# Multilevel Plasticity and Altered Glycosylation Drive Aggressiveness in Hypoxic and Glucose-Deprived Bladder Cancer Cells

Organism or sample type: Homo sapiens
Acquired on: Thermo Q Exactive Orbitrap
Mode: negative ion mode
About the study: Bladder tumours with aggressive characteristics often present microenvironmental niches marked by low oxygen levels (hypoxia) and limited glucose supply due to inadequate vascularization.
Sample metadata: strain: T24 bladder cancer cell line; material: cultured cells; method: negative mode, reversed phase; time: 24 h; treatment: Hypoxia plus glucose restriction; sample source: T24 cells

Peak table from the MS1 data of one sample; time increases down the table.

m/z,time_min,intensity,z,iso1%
235.927,0.02,1.3e6,-,-
150.982,0.06,8.7e6,-,-
152.978,0.06,1.3e6,-,-
206.973,0.08,2.1e6,-,-
102.948,0.11,8.7e5,-,-
196.885,0.13,9.6e5,-,-
215.869,0.19,1.2e6,-,-
122.893,0.22,7.5e5,-,-
320.887,0.24,1.8e6,-,-
216.877,0.24,1.7e6,-,-
178.978,0.26,2.4e7,1,4
224.909,0.26,3.9e6,-,-
228.961,0.26,3.5e6,1,2
195.968,0.26,1.0e6,-,-
250.908,0.26,8.2e5,-,-
197.890,0.28,2.8e6,-,-
103.919,0.28,1.4e6,-,-
180.899,0.28,1.1e6,-,-
163.928,0.28,7.5e5,-,-
146.938,0.30,4.8e6,-,-
256.956,0.30,1.2e6,-,-
190.928,0.33,6.5e6,-,-
136.909,0.33,6.7e5,1,8
207.919,0.35,2.0e6,-,-
187.861,0.37,3.0e6,-,-
307.857,0.39,2.0e6,-,-
153.899,0.39,8.7e5,-,-
174.956,0.41,9.1e6,-,-
217.866,0.41,7.6e5,-,-
189.931,0.44,1.3e6,-,-
214.880,0.48,5.2e6,-,-
308.865,0.48,1.1e6,-,-
291.885,0.48,9.7e5,-,-
304.916,0.55,6.1e5,-,-
145.941,0.57,9.0e5,-,-
189.858,0.59,2.0e6,-,-
240.911,0.59,1.8e6,-,-
191.946,0.59,1.4e6,-,-
164.927,0.59,8.4e5,-,-
241.899,0.61,3.4e6,-,-
207.931,0.66,8.2e6,-,-
158.978,0.66,4.6e6,1,2
96.959,0.66,3.6e6,-,-
239.904,0.66,2.5e6,-,-
197.902,0.66,1.9e6,-,-
224.921,0.66,1.2e6,-,-
275.907,0.66,8.7e5,-,-
187.873,0.66,8.1e5,-,-
175.968,0.66,7.6e5,-,-
199.899,0.66,6.5e5,-,-
229.875,0.66,6.3e5,-,-
195.906,0.66,5.9e5,-,-
179.936,0.68,1.5e6,-,-
129.975,0.70,4.0e6,-,-
146.965,0.70,2.0e6,-,-
226.966,0.70,1.5e6,-,-
365.889,0.72,1.4e6,-,-
242.944,0.72,1.1e6,-,-
258.917,0.72,9.0e5,-,-
248.961,0.75,6.0e7,1,4
316.949,0.75,5.7e7,1,6
384.936,0.75,3.9e7,-,-
452.924,0.75,3.2e7,-,-
180.973,0.75,1.9e7,-,-
112.985,0.76,1.1e8,1,2
400.910,0.76,5.5e6,-,-
332.923,0.76,4.7e6,-,-
102.956,0.76,2.4e6,-,-
264.935,0.76,2.3e6,-,-
442.895,0.76,2.0e6,-,-
510.883,0.76,1.8e6,-,-
578.871,0.76,1.5e6,-,-
128.959,0.76,9.5e5,-,-
512.880,0.76,6.0e5,-,-
104.953,0.79,1.3e7,-,-
94.924,0.81,4.7e7,-,-
268.802,0.81,3.2e7,-,-
266.805,0.81,2.2e7,-,-
270.799,0.81,2.1e7,-,-
215.033,0.81,1.2e7,1,6
326.761,0.81,1.0e7,-,-
328.758,0.81,8.4e6,-,-
208.845,0.81,7.6e6,-,-
272.796,0.81,6.5e6,-,-
324.763,0.81,5.2e6,-,-
384.720,0.81,5.2e6,-,-
444.675,0.81,5.1e6,-,-
386.717,0.81,5.0e6,-,-
442.678,0.81,4.8e6,-,-
502.634,0.81,4.0e6,-,-
330.755,0.81,3.5e6,-,-
560.593,0.81,3.5e6,-,-
446.672,0.81,3.3e6,-,-
562.590,0.81,3.1e6,-,-
558.596,0.81,2.5e6,-,-
576.567,0.81,2.1e6,-,-
460.649,0.81,2.1e6,-,-
402.690,0.81,1.9e6,-,-
578.564,0.81,1.8e6,-,-
574.570,0.81,1.3e6,-,-
